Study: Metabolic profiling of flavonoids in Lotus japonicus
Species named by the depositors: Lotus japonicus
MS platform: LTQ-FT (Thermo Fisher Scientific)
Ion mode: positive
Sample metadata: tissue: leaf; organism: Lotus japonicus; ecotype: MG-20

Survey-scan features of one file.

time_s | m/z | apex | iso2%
1853 | 865.238 | 9.8e4 | 13
1853 | 757.219 | 3.4e4 | -
1856 | 595.166 | 1.1e5 | -
1856 | 406.244 | 8.5e4 | -
1856 | 857.235 | 7.3e4 | -
1856 | 411.199 | 4.6e4 | -
1856 | 879.217 | 3.2e4 | -
1858 | 727.208 | 1.2e6 | 8
1858 | 749.191 | 2.2e5 | 10
1858 | 363.605 | 1.0e5 | -
1858 | 1475.392 | 5.8e4 | 25
1858 | 433.113 | 5.6e4 | -
1858 | 363.601 | 4.7e4 | -
1858 | 266.233 | 4.5e4 | -
1858 | 746.182 | 2.5e4 | -
1858 | 710.376 | 2.4e4 | -
1861 | 843.256 | 1.6e5 | 10
1864 | 235.180 | 3.3e4 | -
1867 | 271.188 | 5.5e4 | -
1870 | 376.038 | 1.3e5 | -
1873 | 249.206 | 6.0e4 | -
1881 | 757.220 | 2.4e4 | -
1885 | 843.257 | 1.3e5 | -
1885 | 865.239 | 9.4e4 | -
1892 | 579.171 | 4.1e4 | -
1896 | 557.198 | 3.6e4 | -
1900 | 249.206 | 5.1e4 | -
1900 | 841.241 | 4.6e4 | -
1900 | 863.223 | 4.5e4 | -
1900 | 727.209 | 2.8e4 | -
1900 | 294.264 | 2.5e4 | -
1907 | 611.161 | 4.0e4 | -
1907 | 750.726 | 2.6e4 | -
1911 | 900.670 | 2.4e4 | -
1915 | 799.230 | 1.4e5 | -
1915 | 271.188 | 6.3e4 | -
1915 | 821.212 | 5.8e4 | -
1919 | 266.233 | 5.6e4 | -
1919 | 774.405 | 2.6e4 | -
1919 | 774.572 | 2.6e4 | -
1922 | 235.180 | 3.6e4 | -
1930 | 757.219 | 1.0e5 | -
1930 | 779.202 | 2.7e4 | -
1937 | 1065.310 | 3.5e4 | -
1937 | 294.264 | 2.5e4 | -
1972 | 266.233 | 4.5e4 | -
1979 | 462.161 | 3.0e4 | -
1981 | 617.148 | 2.7e5 | -
1981 | 445.134 | 6.3e4 | -
1981 | 1203.440 | 5.5e4 | -
1981 | 614.642 | 4.4e4 | -
1981 | 622.126 | 2.8e4 | -
1981 | 836.203 | 2.6e4 | -
1984 | 595.166 | 5.6e6 | 4
1984 | 1211.307 | 5.9e5 | 23
1984 | 297.583 | 5.6e5 | -
1984 | 297.581 | 2.6e5 | -
1984 | 1208.298 | 9.3e4 | -
1984 | 757.219 | 7.7e4 | -
1984 | 433.113 | 6.8e4 | -
1984 | 298.083 | 5.8e4 | -
1984 | 249.206 | 5.8e4 | -
1984 | 605.655 | 5.3e4 | -
1984 | 1243.245 | 3.8e4 | -
1984 | 235.181 | 3.7e4 | -
1984 | 1227.281 | 3.6e4 | -
1984 | 605.645 | 2.5e4 | -
1986 | 596.158 | 1.6e5 | -
1986 | 911.219 | 1.6e5 | -
1986 | 1189.326 | 6.6e4 | -
1986 | 1206.352 | 4.0e4 | -
1988 | 614.140 | 8.7e4 | -
1990 | 633.122 | 3.3e4 | -
1993 | 751.869 | 2.7e4 | -
1995 | 271.188 | 6.5e4 | -
2000 | 786.282 | 6.0e4 | -
2000 | 589.192 | 2.6e4 | -
2000 | 791.237 | 2.5e4 | -
2003 | 271.188 | 6.4e4 | -
2003 | 235.180 | 3.8e4 | -
2005 | 378.031 | 2.4e4 | -
2009 | 266.233 | 5.1e4 | -
2024 | 235.180 | 3.8e4 | -
2028 | 912.223 | 9.2e4 | -
2030 | 1208.800 | 1.2e5 | -
2030 | 298.083 | 8.2e4 | -
2030 | 1212.264 | 3.9e4 | -
2030 | 606.156 | 3.2e4 | -
2030 | 1189.326 | 3.1e4 | -
2032 | 595.166 | 7.4e6 | 4
2032 | 297.583 | 7.4e5 | -
2032 | 297.581 | 3.4e5 | -
2032 | 596.158 | 2.2e5 | -
2032 | 376.038 | 1.4e5 | -
2032 | 757.219 | 9.6e4 | -
2032 | 433.113 | 9.5e4 | -
2034 | 1211.307 | 5.6e5 | 24
2034 | 235.181 | 4.2e4 | -
2034 | 379.039 | 2.5e4 | -
2034 | 605.645 | 2.4e4 | -
2037 | 911.219 | 1.6e5 | -
2037 | 1208.298 | 9.2e4 | -
2037 | 1211.258 | 6.9e4 | -
2037 | 249.206 | 6.1e4 | -
2037 | 605.655 | 5.7e4 | -
2037 | 1227.281 | 3.5e4 | 27
2037 | 1203.440 | 3.5e4 | -
2037 | 912.724 | 3.3e4 | -
2039 | 617.148 | 2.5e5 | 5
2039 | 1126.689 | 8.6e4 | -
2039 | 614.140 | 7.6e4 | -
2039 | 813.245 | 5.3e4 | -
2039 | 1243.245 | 3.8e4 | -
2039 | 633.122 | 2.8e4 | -
2039 | 374.565 | 2.4e4 | -
2041 | 271.188 | 6.6e4 | -
2041 | 617.135 | 2.6e4 | -
2046 | 266.233 | 4.9e4 | -
2060 | 271.188 | 6.1e4 | -
2068 | 1146.755 | 2.9e4 | -
2068 | 1102.660 | 2.7e4 | -
2071 | 741.224 | 2.2e5 | -
2081 | 565.155 | 1.3e6 | 3
2081 | 1151.285 | 2.3e5 | 22
2081 | 587.137 | 1.4e5 | -
2081 | 282.578 | 1.1e5 | -
2081 | 933.266 | 7.5e4 | -
2081 | 271.188 | 7.2e4 | -
2081 | 866.203 | 6.0e4 | -
2081 | 282.576 | 4.8e4 | -
2081 | 1173.429 | 3.7e4 | 22
2081 | 834.988 | 3.6e4 | -
2081 | 584.129 | 3.2e4 | -
2081 | 283.080 | 3.2e4 | -
2081 | 1043.860 | 2.9e4 | -
2083 | 866.859 | 3.4e4 | -
2083 | 1043.609 | 3.1e4 | -
2083 | 1011.335 | 2.8e4 | -
2083 | 674.559 | 2.4e4 | -
2083 | 835.288 | 2.4e4 | -
2083 | 758.753 | 2.4e4 | -
2086 | 927.765 | 3.9e4 | -
2086 | 867.002 | 3.5e4 | -
2086 | 835.089 | 2.7e4 | -
2086 | 1043.484 | 2.4e4 | -
2088 | 249.206 | 6.6e4 | -
2088 | 835.189 | 4.0e4 | -
2088 | 1192.552 | 2.6e4 | -
2088 | 867.146 | 2.5e4 | -
2090 | 266.233 | 5.5e4 | -
2090 | 1192.838 | 2.6e4 | -
2096 | 791.259 | 6.6e4 | -
2096 | 751.267 | 6.6e4 | -
2096 | 235.181 | 3.5e4 | -
2099 | 786.304 | 9.8e4 | -
2099 | 521.223 | 3.4e4 | -
2099 | 769.277 | 3.2e4 | -
2099 | 556.261 | 2.9e4 | -
2103 | 376.038 | 1.3e5 | 17
2103 | 933.268 | 3.2e4 | -
2107 | 741.225 | 2.8e5 | -
2107 | 763.206 | 9.2e4 | -
2112 | 297.097 | 1.0e5 | -
2115 | 695.146 | 3.6e4 | -
2115 | 927.224 | 3.1e4 | -
2115 | 810.895 | 2.4e4 | -
2118 | 565.156 | 5.3e4 | -
2118 | 811.920 | 3.2e4 | -
2126 | 249.206 | 5.4e4 | -
2130 | 599.197 | 3.4e4 | -
2133 | 1164.067 | 2.7e4 | -
2133 | 503.191 | 2.7e4 | -
2133 | 681.143 | 2.5e4 | -
2136 | 681.167 | 8.8e5 | 8
2136 | 703.148 | 1.9e5 | -
2136 | 340.584 | 6.9e4 | -
2136 | 340.581 | 3.5e4 | -
2138 | 997.486 | 2.6e4 | -
2141 | 374.145 | 4.9e4 | -
2141 | 640.224 | 2.4e4 | -
2143 | 1163.233 | 2.5e4 | -
2146 | 266.233 | 4.9e4 | -
2149 | 811.419 | 8.3e4 | -
2152 | 376.038 | 1.4e5 | -
2155 | 827.262 | 1.2e5 | 11
2155 | 321.108 | 6.0e4 | -
2155 | 1146.754 | 2.4e4 | -
2159 | 271.188 | 6.0e4 | -
2159 | 849.243 | 4.4e4 | -
2163 | 266.233 | 4.7e4 | -
2167 | 1127.337 | 2.5e4 | -
2178 | 492.244 | 2.1e5 | -
2178 | 497.200 | 1.8e5 | -
2178 | 475.218 | 3.0e4 | -
2182 | 327.108 | 1.2e5 | -
2182 | 1019.268 | 3.3e4 | -
2182 | 304.641 | 3.0e4 | -
2182 | 731.231 | 2.8e4 | -
2182 | 314.124 | 2.6e4 | -
2182 | 642.171 | 2.5e4 | -
2186 | 319.079 | 4.3e4 | -
2186 | 810.393 | 2.6e4 | -
2188 | 297.097 | 7.1e4 | -
2188 | 681.167 | 3.3e4 | -
2188 | 631.134 | 2.6e4 | -
2192 | 271.188 | 7.0e4 | -
2196 | 249.206 | 5.9e4 | -
2198 | 1157.335 | 5.4e4 | -
2200 | 433.113 | 4.2e5 | -
2200 | 433.107 | 5.9e4 | -
2200 | 380.032 | 5.5e4 | -
2200 | 1017.346 | 4.3e4 | -
2200 | 362.611 | 2.4e4 | -
2202 | 579.171 | 8.6e6 | 4
2202 | 289.586 | 9.0e5 | -
2202 | 725.229 | 6.2e5 | 9
2202 | 289.583 | 4.0e5 | -
2202 | 580.165 | 2.5e5 | -
2202 | 376.038 | 2.0e5 | 85
2202 | 871.287 | 1.5e5 | 11
2202 | 290.085 | 8.8e4 | -
2205 | 725.212 | 6.6e4 | -
2205 | 362.615 | 4.3e4 | -
2207 | 235.181 | 4.2e4 | -
2207 | 216.557 | 2.6e4 | -
2207 | 1325.376 | 2.5e4 | -
2209 | 1179.318 | 4.0e5 | 21
2209 | 589.660 | 3.7e4 | -
2211 | 618.658 | 6.6e4 | -
2211 | 1465.391 | 4.6e4 | -
2211 | 1466.897 | 3.6e4 | -
2214 | 601.153 | 1.4e5 | -
2214 | 887.227 | 1.2e5 | -
2214 | 1176.309 | 1.1e5 | -
2214 | 271.188 | 7.8e4 | -
2216 | 949.262 | 5.6e4 | -
2216 | 1123.607 | 2.7e4 | -
2223 | 376.038 | 1.3e5 | -
2223 | 266.233 | 5.3e4 | -
2226 | 800.261 | 2.7e4 | -
2228 | 786.304 | 3.0e4 | -
2228 | 751.266 | 2.8e4 | -
2242 | 721.235 | 2.5e4 | -
2242 | 775.880 | 2.5e4 | -
2246 | 266.233 | 5.0e4 | -
2246 | 853.268 | 2.9e4 | -
2246 | 344.134 | 2.8e4 | -
2250 | 775.789 | 2.5e4 | -
2254 | 853.568 | 3.4e4 | -
2257 | 327.108 | 9.7e4 | -
2257 | 349.090 | 2.5e4 | -
2262 | 380.032 | 4.2e4 | -
2265 | 841.277 | 1.0e6 | 12
2265 | 863.259 | 3.0e5 | 11
2265 | 420.639 | 9.2e4 | -
2265 | 433.113 | 4.5e4 | -
2265 | 420.634 | 4.2e4 | -
2265 | 431.630 | 2.5e4 | -
2268 | 955.306 | 4.6e4 | -
2268 | 950.351 | 3.0e4 | -
2275 | 235.180 | 4.0e4 | -
2279 | 271.188 | 7.3e4 | -
2279 | 266.233 | 5.2e4 | -
2289 | 235.180 | 3.8e4 | -
2308 | 1161.233 | 2.7e4 | -
2312 | 377.042 | 2.5e4 | -
2315 | 249.206 | 5.8e4 | -
2319 | 884.283 | 4.3e4 | -
2319 | 380.032 | 4.2e4 | -
2319 | 235.181 | 3.6e4 | -
2323 | 635.255 | 3.5e4 | -
2327 | 667.298 | 6.6e4 | -
2327 | 689.280 | 3.8e4 | -
2330 | 580.098 | 1.0e5 | -
2330 | 589.192 | 1.0e5 | -
2330 | 629.185 | 8.5e4 | -
2330 | 624.230 | 8.5e4 | -
2330 | 879.130 | 7.0e4 | -
2330 | 440.069 | 3.2e4 | -
2334 | 847.195 | 5.3e4 | -
2334 | 846.819 | 3.3e4 | -
2334 | 304.641 | 2.8e4 | -
2334 | 853.186 | 2.4e4 | -
2338 | 519.208 | 1.1e5 | -
2338 | 541.190 | 1.1e5 | -
2338 | 536.234 | 1.0e5 | -
2338 | 837.214 | 2.6e4 | -
2342 | 968.223 | 3.9e4 | -
2342 | 847.070 | 3.9e4 | -
2342 | 967.793 | 3.8e4 | -
2342 | 968.078 | 3.5e4 | -
2342 | 853.278 | 3.5e4 | -
2342 | 846.945 | 3.1e4 | -
2346 | 967.936 | 3.1e4 | -
2346 | 490.229 | 3.0e4 | -
2346 | 1123.606 | 2.9e4 | 27
2349 | 1493.237 | 3.1e4 | -
2353 | 667.299 | 6.4e4 | -
2353 | 1493.143 | 3.8e4 | -
2353 | 376.033 | 2.9e4 | -
2357 | 1123.679 | 1.4e6 | -
2357 | 609.281 | 4.2e5 | -
2357 | 1123.637 | 2.1e5 | -
2357 | 376.038 | 1.5e5 | -
2357 | 580.098 | 1.3e5 | -
2357 | 879.130 | 1.1e5 | 11
2357 | 561.832 | 6.8e4 | -
2357 | 609.269 | 5.7e4 | -
2357 | 823.264 | 5.5e4 | -
2357 | 599.072 | 4.5e4 | -
2357 | 440.069 | 4.4e4 | -
2357 | 304.641 | 3.3e4 | -
2357 | 374.562 | 2.8e4 | -
2357 | 374.566 | 2.7e4 | -
2357 | 583.107 | 2.6e4 | -
2357 | 1492.962 | 2.5e4 | -
2360 | 711.178 | 2.6e4 | -
2364 | 266.233 | 4.9e4 | -
2375 | 746.309 | 9.0e4 | -
2375 | 711.272 | 7.8e4 | -
2375 | 751.264 | 6.9e4 | -
2375 | 729.283 | 2.9e4 | -
2379 | 235.180 | 3.4e4 | -
2387 | 378.031 | 2.5e4 | -
2394 | 1139.653 | 6.0e4 | -
2394 | 700.246 | 3.5e4 | -
2398 | 249.206 | 5.8e4 | -
2398 | 1009.520 | 3.5e4 | -
2402 | 388.160 | 5.8e4 | -
2402 | 266.233 | 4.8e4 | -
2402 | 393.116 | 3.0e4 | -
2406 | 376.038 | 1.5e5 | -
2409 | 1140.657 | 4.1e4 | -
2421 | 1100.337 | 4.1e4 | -
2421 | 235.180 | 3.3e4 | -
2421 | 533.130 | 2.8e4 | -
2421 | 628.224 | 2.4e4 | -
2428 | 266.233 | 4.2e4 | -
2432 | 235.180 | 4.0e4 | -
2436 | 551.855 | 2.4e4 | -
2443 | 665.283 | 4.4e4 | -
2451 | 486.255 | 6.4e4 | -
2451 | 491.210 | 2.8e4 | -
2477 | 266.233 | 4.8e4 | -
2477 | 519.208 | 4.3e4 | -
2477 | 541.190 | 3.6e4 | -
2481 | 536.234 | 4.9e4 | -
2485 | 249.206 | 5.7e4 | -
2515 | 266.232 | 4.1e4 | -
2518 | 235.181 | 4.4e4 | -
2518 | 1353.636 | 2.4e4 | -
2533 | 376.038 | 1.5e5 | -
2533 | 266.233 | 4.7e4 | -
2533 | 378.031 | 2.6e4 | -
2552 | 235.180 | 4.1e4 | -
2556 | 731.876 | 2.9e4 | -
2560 | 249.206 | 6.5e4 | -
2560 | 1253.618 | 3.6e4 | -
2571 | 1237.623 | 2.5e4 | -
2575 | 249.206 | 5.7e4 | -
2582 | 378.031 | 2.7e4 | -
2586 | 457.207 | 5.2e4 | -
2586 | 235.180 | 3.9e4 | -
2598 | 377.042 | 2.9e4 | -
2601 | 266.233 | 4.7e4 | -
2601 | 235.180 | 4.3e4 | -
2605 | 719.180 | 8.4e4 | -
2605 | 697.199 | 8.0e4 | -
2609 | 714.225 | 1.8e5 | -
2609 | 1091.565 | 1.2e5 | 20
2609 | 959.523 | 2.6e4 | -
2613 | 271.188 | 8.0e4 | -
2613 | 459.223 | 3.9e4 | -
2620 | 1423.641 | 3.3e4 | -
2620 | 376.033 | 2.7e4 | -
2620 | 1104.707 | 2.4e4 | -
2631 | 1077.549 | 1.1e5 | -
2631 | 378.031 | 2.6e4 | -
2631 | 304.641 | 2.5e4 | -
2646 | 249.206 | 5.9e4 | -
2650 | 235.180 | 4.5e4 | -
2650 | 304.641 | 2.8e4 | -
2668 | 266.233 | 5.1e4 | -
2668 | 562.844 | 3.2e4 | -
2677 | 1261.586 | 3.3e5 | 28
2677 | 631.296 | 1.4e5 | -
2677 | 953.475 | 1.2e5 | 19
2677 | 630.794 | 3.3e4 | -
2677 | 650.270 | 3.0e4 | -
2677 | 1099.533 | 2.5e4 | -
2681 | 1283.568 | 6.1e4 | 29
2681 | 572.255 | 4.8e4 | -
2681 | 235.180 | 4.6e4 | -
2681 | 777.443 | 3.5e4 | -
2681 | 811.920 | 3.5e4 | -
2691 | 376.033 | 2.9e4 | -
2691 | 378.029 | 2.5e4 | -
2694 | 376.038 | 1.6e5 | -
2694 | 249.206 | 6.3e4 | -
2710 | 945.507 | 3.1e4 | -
